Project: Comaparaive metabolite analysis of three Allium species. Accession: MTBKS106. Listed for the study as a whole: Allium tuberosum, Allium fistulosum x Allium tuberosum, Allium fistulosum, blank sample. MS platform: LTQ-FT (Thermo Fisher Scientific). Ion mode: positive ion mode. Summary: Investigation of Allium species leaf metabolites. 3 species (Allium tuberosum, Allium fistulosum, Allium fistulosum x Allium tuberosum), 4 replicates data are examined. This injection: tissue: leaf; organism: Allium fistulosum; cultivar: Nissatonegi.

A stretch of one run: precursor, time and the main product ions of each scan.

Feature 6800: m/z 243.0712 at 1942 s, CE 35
    97.988 ; intensité 52
    102.104 ; intensité 44
    131.008 ; intensité 23
    142.988 ; intensité 51
    145.069 ; intensité 26
    147.043 ; intensité 20
    151.134 ; intensité 115
    156.930 ; intensité 44
    160.904 ; intensité 57
    165.197 ; intensité 77
    177.063 ; intensité 34
    180.895 ; intensité 41
    182.046 ; intensité 71
    196.970 ; intensité 249
    199.223 ; intensité 69
    202.004 ; intensité 614
    202.964 ; intensité 94
    215.158 ; intensité 41
    215.973 ; intensité 106
    224.999 ; intensité 1000
    225.981 ; intensité 51
    228.016 ; intensité 107
    233.733 ; intensité 23
    234.933 ; intensité 549
    235.757 ; intensité 256

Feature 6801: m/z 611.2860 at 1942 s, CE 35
    174.126 ; intensité 31
    195.094 ; intensité 145
    196.147 ; intensité 70
    236.157 ; intensité 67
    237.221 ; intensité 43
    365.240 ; intensité 59
    366.271 ; intensité 104
    367.268 ; intensité 34
    368.306 ; intensité 52
    369.223 ; intensité 113
    370.274 ; intensité 31
    397.254 ; intensité 410
    398.237 ; intensité 1000
    399.213 ; intensité 187
    414.295 ; intensité 23
    435.240 ; intensité 28
    436.263 ; intensité 106
    437.204 ; intensité 107
    438.309 ; intensité 27
    448.201 ; intensité 406
    449.224 ; intensité 993
    450.352 ; intensité 201
    578.248 ; intensité 337
    579.342 ; intensité 92
    592.465 ; intensité 54
    593.215 ; intensité 71

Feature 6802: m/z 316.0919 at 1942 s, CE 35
    114.020 ; intensité 28
    122.887 ; intensité 28
    132.044 ; intensité 307
    133.058 ; intensité 68
    134.139 ; intensité 26
    139.085 ; intensité 33
    151.102 ; intensité 48
    163.095 ; intensité 25
    211.206 ; intensité 50
    237.030 ; intensité 68
    245.191 ; intensité 26
    254.215 ; intensité 23
    257.168 ; intensité 30
    261.030 ; intensité 169
    270.219 ; intensité 47
    273.065 ; intensité 135
    274.071 ; intensité 53
    274.975 ; intensité 66
    279.240 ; intensité 527
    280.301 ; intensité 156
    288.045 ; intensité 110
    292.354 ; intensité 62
    293.781 ; intensité 25
    297.302 ; intensité 1000
    298.339 ; intensité 387
    300.225 ; intensité 56
    300.966 ; intensité 54
    309.380 ; intensité 38

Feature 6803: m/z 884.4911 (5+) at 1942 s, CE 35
    511.619 ; intensité 22
    520.136 ; intensité 23
    562.802 ; intensité 28
    567.916 ; intensité 26
    576.873 ; intensité 69
    817.141 ; intensité 150
    845.325 ; intensité 41
    981.437 ; intensité 89
    1039.539 ; intensité 31
    1089.224 ; intensité 1000
    1126.986 ; intensité 91
    1152.667 ; intensité 40

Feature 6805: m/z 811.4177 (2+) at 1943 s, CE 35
    308.278 ; intensité 23
    439.298 ; intensité 23
    666.092 ; intensité 111
    671.389 ; intensité 29
    679.889 ; intensité 292
    680.538 ; intensité 306
    681.427 ; intensité 29
    722.639 ; intensité 114
    723.426 ; intensité 21
    727.730 ; intensité 37
    728.673 ; intensité 28
    736.580 ; intensité 1000
    737.508 ; intensité 193
    788.143 ; intensité 190
    789.100 ; intensité 74
    792.808 ; intensité 43
    793.618 ; intensité 96
    801.761 ; intensité 81
    994.483 ; intensité 44
    995.613 ; intensité 21
    1065.518 ; intensité 82
    1066.635 ; intensité 33
    1164.549 ; intensité 164
    1165.588 ; intensité 115
    1166.625 ; intensité 23
    1221.553 ; intensité 81
    1222.551 ; intensité 48
    1223.671 ; intensité 23

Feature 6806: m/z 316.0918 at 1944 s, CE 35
    114.122 ; intensité 79
    132.167 ; intensité 559
    133.113 ; intensité 380
    189.168 ; intensité 78
    213.007 ; intensité 73
    216.209 ; intensité 127
    224.228 ; intensité 98
    236.803 ; intensité 80
    238.270 ; intensité 156
    241.289 ; intensité 155
    244.132 ; intensité 125
    248.147 ; intensité 103
    250.175 ; intensité 104
    251.254 ; intensité 172
    256.296 ; intensité 103
    259.139 ; intensité 87
    260.098 ; intensité 93
    260.905 ; intensité 553
    273.203 ; intensité 216
    274.027 ; intensité 193
    274.980 ; intensité 193
    279.246 ; intensité 1000
    287.705 ; intensité 130
    295.062 ; intensité 200
    298.303 ; intensité 977
    301.014 ; intensité 133
    305.241 ; intensité 73
    313.341 ; intensité 91

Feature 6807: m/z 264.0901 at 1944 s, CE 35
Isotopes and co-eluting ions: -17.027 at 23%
    218.131 ; intensité 51
    223.026 ; intensité 40
    235.244 ; intensité 21
    236.068 ; intensité 30
    246.231 ; intensité 72
    247.263 ; intensité 24
    249.015 ; intensité 1000
    251.154 ; intensité 24

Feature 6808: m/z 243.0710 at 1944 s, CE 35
    109.036 ; intensité 51
    121.072 ; intensité 51
    130.152 ; intensité 38
    131.063 ; intensité 36
    142.867 ; intensité 59
    145.068 ; intensité 255
    146.867 ; intensité 50
    160.167 ; intensité 144
    161.176 ; intensité 41
    162.161 ; intensité 56
    165.216 ; intensité 55
    168.875 ; intensité 85
    179.862 ; intensité 36
    182.992 ; intensité 68
    184.923 ; intensité 59
    187.194 ; intensité 73
    191.897 ; intensité 32
    198.144 ; intensité 52
    200.850 ; intensité 190
    202.002 ; intensité 468
    209.130 ; intensité 132
    213.995 ; intensité 60
    215.213 ; intensité 80
    220.223 ; intensité 77
    223.062 ; intensité 47
    225.042 ; intensité 1000
    226.286 ; intensité 41
    234.913 ; intensité 648

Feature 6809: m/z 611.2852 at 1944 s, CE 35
    174.117 ; intensité 24
    192.164 ; intensité 22
    195.183 ; intensité 152
    196.154 ; intensité 64
    236.161 ; intensité 52
    237.155 ; intensité 33
    365.221 ; intensité 54
    366.132 ; intensité 111
    367.158 ; intensité 31
    368.200 ; intensité 48
    369.183 ; intensité 110
    397.245 ; intensité 481
    398.252 ; intensité 918
    399.285 ; intensité 159
    414.341 ; intensité 21
    435.348 ; intensité 29
    436.279 ; intensité 70
    437.174 ; intensité 102
    438.123 ; intensité 28
    448.231 ; intensité 414
    449.226 ; intensité 1000
    450.219 ; intensité 188
    561.278 ; intensité 23
    577.425 ; intensité 27
    578.285 ; intensité 294
    579.237 ; intensité 101
    592.337 ; intensité 36
    593.140 ; intensité 66

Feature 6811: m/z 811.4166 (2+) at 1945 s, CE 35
    308.161 ; intensité 38
    439.236 ; intensité 32
    456.236 ; intensité 26
    538.261 ; intensité 33
    666.075 ; intensité 241
    666.990 ; intensité 60
    672.007 ; intensité 24
    679.811 ; intensité 419
    680.536 ; intensité 558
    722.694 ; intensité 151
    723.469 ; intensité 46
    728.061 ; intensité 43
    736.363 ; intensité 754
    737.007 ; intensité 1000
    788.130 ; intensité 304
    788.976 ; intensité 75
    793.265 ; intensité 123
    794.167 ; intensité 59
    801.669 ; intensité 70
    994.479 ; intensité 67
    995.496 ; intensité 33
    1065.528 ; intensité 125
    1066.571 ; intensité 75
    1164.500 ; intensité 287
    1165.530 ; intensité 153
    1166.620 ; intensité 47
    1221.457 ; intensité 91
    1222.496 ; intensité 56

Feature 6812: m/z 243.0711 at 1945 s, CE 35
    71.003 ; intensité 31
    77.009 ; intensité 216
    93.081 ; intensité 32
    102.021 ; intensité 151
    116.069 ; intensité 63
    128.889 ; intensité 42
    151.160 ; intensité 24
    156.970 ; intensité 96
    159.098 ; intensité 69
    171.993 ; intensité 20
    173.087 ; intensité 55
    184.018 ; intensité 35
    185.059 ; intensité 102
    186.110 ; intensité 103
    189.120 ; intensité 30
    196.993 ; intensité 143
    200.167 ; intensité 28
    202.053 ; intensité 1000
    208.102 ; intensité 58
    211.061 ; intensité 100
    211.823 ; intensité 55
    215.156 ; intensité 386
    216.024 ; intensité 28
    220.124 ; intensité 26
    224.987 ; intensité 840
    226.142 ; intensité 50
    230.983 ; intensité 181
    235.058 ; intensité 531

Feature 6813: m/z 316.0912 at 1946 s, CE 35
    97.121 ; intensité 28
    132.165 ; intensité 143
    133.124 ; intensité 37
    135.070 ; intensité 42
    162.167 ; intensité 54
    174.227 ; intensité 29
    207.835 ; intensité 40
    209.768 ; intensité 34
    221.869 ; intensité 30
    226.989 ; intensité 27
    239.957 ; intensité 59
    241.298 ; intensité 232
    244.211 ; intensité 42
    248.219 ; intensité 35
    255.206 ; intensité 33
    261.026 ; intensité 192
    269.957 ; intensité 23
    273.167 ; intensité 122
    274.933 ; intensité 163
    279.281 ; intensité 347
    280.199 ; intensité 49
    287.940 ; intensité 157
    292.038 ; intensité 33
    297.248 ; intensité 1000
    298.280 ; intensité 506
    299.992 ; intensité 69
    307.373 ; intensité 29
    308.156 ; intensité 129

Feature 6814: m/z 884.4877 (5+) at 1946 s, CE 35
    454.760 ; intensité 22
    506.332 ; intensité 30
    511.536 ; intensité 45
    520.357 ; intensité 91
    562.846 ; intensité 33
    568.011 ; intensité 41
    576.923 ; intensité 191
    738.496 ; intensité 33
    795.502 ; intensité 39
    817.102 ; intensité 247
    845.289 ; intensité 85
    908.533 ; intensité 25
    916.258 ; intensité 23
    926.313 ; intensité 30
    981.335 ; intensité 110
    981.981 ; intensité 34
    1021.747 ; intensité 23
    1039.552 ; intensité 52
    1056.562 ; intensité 23
    1088.802 ; intensité 679
    1089.404 ; intensité 1000
    1090.760 ; intensité 34
    1126.777 ; intensité 105
    1127.401 ; intensité 40
    1152.572 ; intensité 74
    1153.670 ; intensité 35
    1164.807 ; intensité 33

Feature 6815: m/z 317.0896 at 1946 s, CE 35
    147.155 ; intensité 88
    157.141 ; intensité 47
    189.117 ; intensité 58
    204.228 ; intensité 61
    207.768 ; intensité 35
    226.905 ; intensité 48
    234.266 ; intensité 49
    244.291 ; intensité 43
    247.138 ; intensité 45
    253.110 ; intensité 65
    260.976 ; intensité 326
    271.172 ; intensité 302
    272.949 ; intensité 248
    274.327 ; intensité 49
    275.284 ; intensité 96
    275.984 ; intensité 141
    280.270 ; intensité 41
    281.168 ; intensité 53
    288.361 ; intensité 38
    289.803 ; intensité 65
    295.199 ; intensité 48
    296.351 ; intensité 40
    297.069 ; intensité 47
    298.283 ; intensité 1000
    299.126 ; intensité 396
    300.970 ; intensité 60
    302.076 ; intensité 31
    309.186 ; intensité 61

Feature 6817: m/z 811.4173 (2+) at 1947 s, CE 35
    308.151 ; intensité 34
    456.122 ; intensité 37
    665.767 ; intensité 114
    666.607 ; intensité 147
    680.079 ; intensité 838
    680.984 ; intensité 177
    722.624 ; intensité 258
    723.520 ; intensité 53
    727.299 ; intensité 38
    728.069 ; intensité 71
    736.294 ; intensité 1000
    736.935 ; intensité 703
    737.540 ; intensité 315
    787.853 ; intensité 208
    788.621 ; intensité 253
    793.127 ; intensité 160
    794.073 ; intensité 89
    801.756 ; intensité 119
    994.456 ; intensité 68
    995.545 ; intensité 46
    1065.443 ; intensité 115
    1066.448 ; intensité 90
    1164.579 ; intensité 311
    1165.546 ; intensité 215
    1166.554 ; intensité 69
    1221.554 ; intensité 140
    1222.666 ; intensité 69
    1223.601 ; intensité 32

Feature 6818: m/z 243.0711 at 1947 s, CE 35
    100.083 ; intensité 70
    109.149 ; intensité 24
    129.000 ; intensité 132
    143.087 ; intensité 31
    159.015 ; intensité 76
    167.205 ; intensité 38
    173.144 ; intensité 115
    174.986 ; intensité 41
    180.063 ; intensité 56
    183.001 ; intensité 24
    184.965 ; intensité 104
    185.906 ; intensité 29
    187.020 ; intensité 96
    197.034 ; intensité 146
    200.249 ; intensité 111
    201.143 ; intensité 115
    202.064 ; intensité 636
    207.151 ; intensité 74
    211.182 ; intensité 137
    212.175 ; intensité 271
    214.124 ; intensité 181
    225.159 ; intensité 1000
    225.998 ; intensité 58
    227.083 ; intensité 131
    230.923 ; intensité 168
    233.978 ; intensité 207
    234.952 ; intensité 591
    238.055 ; intensité 50

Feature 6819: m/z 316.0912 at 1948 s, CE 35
    104.972 ; intensité 46
    132.110 ; intensité 49
    177.177 ; intensité 79
    185.190 ; intensité 44
    187.193 ; intensité 168
    188.110 ; intensité 51
    216.222 ; intensité 63
    221.961 ; intensité 81
    225.204 ; intensité 117
    240.273 ; intensité 109
    243.038 ; intensité 85
    251.181 ; intensité 55
    256.186 ; intensité 145
    261.147 ; intensité 382
    262.881 ; intensité 80
    270.310 ; intensité 74
    273.070 ; intensité 206
    274.010 ; intensité 156
    274.953 ; intensité 380
    278.163 ; intensité 52
    279.193 ; intensité 461
    286.170 ; intensité 50
    287.986 ; intensité 117
    294.886 ; intensité 121
    297.267 ; intensité 1000
    298.208 ; intensité 834
    302.275 ; intensité 84
    307.183 ; intensité 72

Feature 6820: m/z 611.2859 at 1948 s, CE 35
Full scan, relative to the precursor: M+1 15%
    174.144 ; intensité 25
    195.179 ; intensité 147
    196.075 ; intensité 92
    236.165 ; intensité 77
    237.265 ; intensité 47
    337.281 ; intensité 26
    365.236 ; intensité 50
    366.301 ; intensité 122
    367.293 ; intensité 38
    368.158 ; intensité 63
    369.142 ; intensité 90
    397.266 ; intensité 461
    398.290 ; intensité 1000
    399.355 ; intensité 171
    435.469 ; intensité 30
    436.343 ; intensité 80
    437.252 ; intensité 109
    438.239 ; intensité 24
    448.170 ; intensité 473
    449.197 ; intensité 955
    450.260 ; intensité 261
    578.251 ; intensité 385
    579.404 ; intensité 85
    592.293 ; intensité 43
    593.206 ; intensité 68

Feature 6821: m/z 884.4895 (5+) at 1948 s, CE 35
    520.225 ; intensité 47
    567.850 ; intensité 28
    576.860 ; intensité 86
    817.152 ; intensité 130
    845.131 ; intensité 26
    845.747 ; intensité 22
    926.470 ; intensité 21
    981.650 ; intensité 70
    1019.416 ; intensité 30
    1039.546 ; intensité 26
    1089.261 ; intensité 1000
    1126.730 ; intensité 53
    1152.561 ; intensité 49

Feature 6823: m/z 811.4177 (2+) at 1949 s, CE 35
    308.220 ; intensité 34
    665.775 ; intensité 68
    666.519 ; intensité 97
    680.077 ; intensité 479
    681.001 ; intensité 97
    722.627 ; intensité 142
    723.492 ; intensité 27
    728.173 ; intensité 47
    736.552 ; intensité 1000
    737.417 ; intensité 146
    738.067 ; intensité 31
    788.172 ; intensité 169
    789.043 ; intensité 30
    793.292 ; intensité 63
    794.070 ; intensité 43
    801.836 ; intensité 80
    994.376 ; intensité 25
    995.431 ; intensité 21
    1065.521 ; intensité 65
    1066.590 ; intensité 45
    1164.501 ; intensité 176
    1165.565 ; intensité 105
    1166.663 ; intensité 21
    1221.583 ; intensité 71
    1222.564 ; intensité 39

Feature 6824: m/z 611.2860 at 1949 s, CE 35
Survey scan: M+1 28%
    174.208 ; intensité 40
    192.174 ; intensité 26
    195.054 ; intensité 147
    196.161 ; intensité 60
    236.148 ; intensité 62
    237.253 ; intensité 39
    337.396 ; intensité 25
    365.287 ; intensité 59
    366.258 ; intensité 118
    367.275 ; intensité 44
    368.276 ; intensité 69
    369.222 ; intensité 97
    397.249 ; intensité 444
    398.272 ; intensité 1000
    399.264 ; intensité 179
    435.320 ; intensité 23
    436.273 ; intensité 88
    437.204 ; intensité 134
    438.255 ; intensité 24
    448.257 ; intensité 495
    449.211 ; intensité 974
    450.206 ; intensité 191
    561.343 ; intensité 24
    577.649 ; intensité 37
    578.305 ; intensité 348
    579.254 ; intensité 77
    592.511 ; intensité 49
    593.225 ; intensité 68

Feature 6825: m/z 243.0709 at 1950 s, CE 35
    77.096 ; intensité 62
    93.095 ; intensité 30
    108.119 ; intensité 35
    112.134 ; intensité 32
    121.024 ; intensité 36
    143.137 ; intensité 122
    145.149 ; intensité 38
    155.066 ; intensité 85
    159.072 ; intensité 46
    161.111 ; intensité 30
    168.946 ; intensité 51
    186.146 ; intensité 57
    186.981 ; intensité 35
    191.938 ; intensité 35
    201.070 ; intensité 180
    201.935 ; intensité 653
    208.961 ; intensité 69
    212.884 ; intensité 127
    214.965 ; intensité 35
    222.172 ; intensité 470
    225.133 ; intensité 1000
    226.095 ; intensité 120
    227.144 ; intensité 93
    228.019 ; intensité 59
    228.833 ; intensité 67
    231.233 ; intensité 29
    233.838 ; intensité 132
    235.011 ; intensité 602

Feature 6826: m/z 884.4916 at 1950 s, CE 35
    441.405 ; intensité 34
    463.822 ; intensité 34
    502.527 ; intensité 30
    506.195 ; intensité 29
    507.039 ; intensité 51
    520.406 ; intensité 193
    521.464 ; intensité 30
    553.995 ; intensité 45
    554.762 ; intensité 30
    562.764 ; intensité 70
    568.017 ; intensité 152
    568.811 ; intensité 35
    576.939 ; intensité 563
    579.038 ; intensité 30
    625.657 ; intensité 31
    681.858 ; intensité 71
    684.508 ; intensité 49
    738.591 ; intensité 80
    742.312 ; intensité 41
    795.380 ; intensité 139
    797.543 ; intensité 31
    809.330 ; intensité 32
    813.406 ; intensité 34
    817.140 ; intensité 1000
    818.183 ; intensité 54
    845.363 ; intensité 141
    846.500 ; intensité 39
    866.246 ; intensité 71

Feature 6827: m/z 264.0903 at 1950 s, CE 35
    218.009 ; intensité 37
    223.059 ; intensité 36
    235.956 ; intensité 33
    246.214 ; intensité 60
    248.985 ; intensité 1000

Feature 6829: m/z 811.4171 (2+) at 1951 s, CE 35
    308.173 ; intensité 20
    456.348 ; intensité 21
    666.056 ; intensité 124
    679.858 ; intensité 281
    680.599 ; intensité 245
    722.398 ; intensité 59
    723.065 ; intensité 82
    727.662 ; intensité 49
    736.600 ; intensité 1000
    737.602 ; intensité 147
    788.178 ; intensité 183
    789.125 ; intensité 26
    793.091 ; intensité 60
    793.803 ; intensité 37
    801.617 ; intensité 66
    994.489 ; intensité 45
    1065.522 ; intensité 66
    1066.642 ; intensité 32
    1164.516 ; intensité 155
    1165.566 ; intensité 96
    1166.566 ; intensité 27
    1221.563 ; intensité 60
    1222.616 ; intensité 44

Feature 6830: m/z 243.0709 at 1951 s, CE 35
    102.032 ; intensité 26
    122.148 ; intensité 67
    123.097 ; intensité 62
    131.023 ; intensité 24
    159.146 ; intensité 35
    187.121 ; intensité 51
    198.940 ; intensité 87
    200.195 ; intensité 117
    201.955 ; intensité 660
    202.957 ; intensité 35
    210.892 ; intensité 57
    214.037 ; intensité 53
    215.085 ; intensité 139
    215.879 ; intensité 35
    217.943 ; intensité 26
    223.879 ; intensité 22
    225.204 ; intensité 1000
    226.019 ; intensité 55
    227.141 ; intensité 85
    227.967 ; intensité 102
    231.023 ; intensité 48
    234.090 ; intensité 211
    235.239 ; intensité 794

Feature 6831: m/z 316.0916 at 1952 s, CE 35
    114.011 ; intensité 57
    132.004 ; intensité 65
    151.111 ; intensité 20
    156.033 ; intensité 29
    174.210 ; intensité 27
    204.213 ; intensité 22
    218.972 ; intensité 22
    236.267 ; intensité 31
    237.175 ; intensité 33
    250.187 ; intensité 23
    251.226 ; intensité 62
    256.228 ; intensité 34
    260.995 ; intensité 200
    267.290 ; intensité 51
    270.256 ; intensité 49
    272.969 ; intensité 109
    274.879 ; intensité 131
    279.318 ; intensité 230
    283.121 ; intensité 24
    288.244 ; intensité 50
    296.037 ; intensité 48
    297.249 ; intensité 1000
    298.334 ; intensité 934
    299.943 ; intensité 27
    306.795 ; intensité 56

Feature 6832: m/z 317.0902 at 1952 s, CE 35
    135.137 ; intensité 32
    147.088 ; intensité 124
    151.005 ; intensité 53
    177.169 ; intensité 30
    197.949 ; intensité 39
    200.184 ; intensité 43
    203.091 ; intensité 32
    223.079 ; intensité 37
    237.205 ; intensité 45
    238.146 ; intensité 34
    250.933 ; intensité 69
    254.907 ; intensité 49
    259.157 ; intensité 38
    260.826 ; intensité 101
    261.903 ; intensité 59
    271.155 ; intensité 303
    272.935 ; intensité 80
    274.114 ; intensité 61
    276.017 ; intensité 166
    277.076 ; intensité 70
    279.107 ; intensité 55
    280.271 ; intensité 89
    281.185 ; intensité 59
    290.075 ; intensité 36
    296.318 ; intensité 33
    298.313 ; intensité 1000
    299.319 ; intensité 156
    310.936 ; intensité 38

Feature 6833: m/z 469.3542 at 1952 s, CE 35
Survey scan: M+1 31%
    247.047 ; intensité 79
    308.871 ; intensité 34
    338.889 ; intensité 116
    353.157 ; intensité 129
    355.170 ; intensité 154
    371.333 ; intensité 45
    372.101 ; intensité 48
    378.160 ; intensité 46
    379.059 ; intensité 59
    380.935 ; intensité 61
    395.237 ; intensité 35
    397.284 ; intensité 61
    406.422 ; intensité 33
    408.733 ; intensité 42
    413.074 ; intensité 34
    424.931 ; intensité 689
    426.003 ; intensité 285
    428.105 ; intensité 63
    430.055 ; intensité 35
    432.819 ; intensité 32
    439.039 ; intensité 51
    442.171 ; intensité 58
    451.014 ; intensité 149
    452.168 ; intensité 92
    453.030 ; intensité 1000
    453.937 ; intensité 661
    454.757 ; intensité 62
    467.829 ; intensité 49

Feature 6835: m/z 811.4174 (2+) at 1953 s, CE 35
    308.318 ; intensité 46
    439.301 ; intensité 33
    456.295 ; intensité 34
    666.060 ; intensité 234
    666.993 ; intensité 32
    680.096 ; intensité 783
    680.988 ; intensité 174
    722.420 ; intensité 108
    723.180 ; intensité 120
    727.747 ; intensité 61
    728.666 ; intensité 32
    736.354 ; intensité 1000
    737.113 ; intensité 952
    787.847 ; intensité 208
    788.558 ; intensité 178
    793.267 ; intensité 130
    794.124 ; intensité 64
    801.693 ; intensité 88
    994.472 ; intensité 58
    995.526 ; intensité 30
    1065.497 ; intensité 118
    1066.458 ; intensité 64
    1067.543 ; intensité 24
    1164.510 ; intensité 275
    1165.526 ; intensité 169
    1166.623 ; intensité 79
    1221.613 ; intensité 111
    1222.676 ; intensité 102
